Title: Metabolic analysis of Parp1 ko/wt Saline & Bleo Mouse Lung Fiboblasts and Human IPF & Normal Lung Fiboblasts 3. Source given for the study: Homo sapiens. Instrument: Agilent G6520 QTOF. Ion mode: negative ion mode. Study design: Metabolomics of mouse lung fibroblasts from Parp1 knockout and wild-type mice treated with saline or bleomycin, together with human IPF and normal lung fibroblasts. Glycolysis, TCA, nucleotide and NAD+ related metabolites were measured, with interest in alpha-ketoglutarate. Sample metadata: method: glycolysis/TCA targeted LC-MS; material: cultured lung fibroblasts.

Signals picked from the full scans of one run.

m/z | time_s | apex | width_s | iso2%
134.006 | 516 | 1.2e3 | 11 | -
286.101 | 516 | 6.1e2 | 55 | -
828.983 | 517 | 6.1e2 | 11 | -
129.088 | 518 | 1.5e3 | 20 | -
746.514 | 519 | 1.3e3 | 15 | -
772.515 | 519 | 8.8e2 | 14 | -
676.886 | 519 | 7.3e2 | 15 | -
156.990 | 519 | 6.7e2 | 36 | -
759.496 | 520 | 1.3e3 | 16 | -
850.556 | 520 | 7.1e2 | 13 | -
253.216 | 521 | 1.3e3 | 39 | -
848.533 | 521 | 9.6e2 | 19 | -
151.044 | 521 | 8.2e2 | 13 | -
262.066 | 521 | 7.2e2 | 13 | -
292.073 | 521 | 5.9e2 | 6 | -
174.992 | 522 | 8.8e2 | 56 | -
201.037 | 522 | 7.0e2 | 7 | -
791.550 | 522 | 6.5e2 | 26 | -
718.499 | 522 | 6.1e2 | 21 | -
131.074 | 523 | 1.1e3 | 12 | -
299.003 | 523 | 1.0e3 | 29 | -
303.231 | 523 | 6.8e2 | 51 | -
152.934 | 524 | 6.7e2 | 23 | -
215.031 | 525 | 1.3e3 | 21 | -
311.167 | 526 | 1.0e3 | 39 | -
982.300 | 526 | 7.3e2 | 13 | -
748.509 | 526 | 7.3e2 | 12 | -
763.523 | 526 | 6.6e2 | 20 | -
732.480 | 527 | 1.4e3 | 19 | -
747.513 | 527 | 8.3e2 | 19 | -
796.022 | 528 | 1.6e3 | 4 | -
856.980 | 528 | 1.6e3 | 15 | -
357.929 | 528 | 1.5e3 | 7 | -
113.020 | 528 | 1.5e3 | 7 | -
978.973 | 528 | 1.4e3 | 6 | -
1005.970 | 528 | 1.4e3 | 87 | -
593.976 | 528 | 1.2e3 | 5 | -
347.008 | 528 | 1.2e3 | 12 | -
1046.003 | 528 | 1.2e3 | 30 | -
305.249 | 528 | 1.1e3 | 13 | -
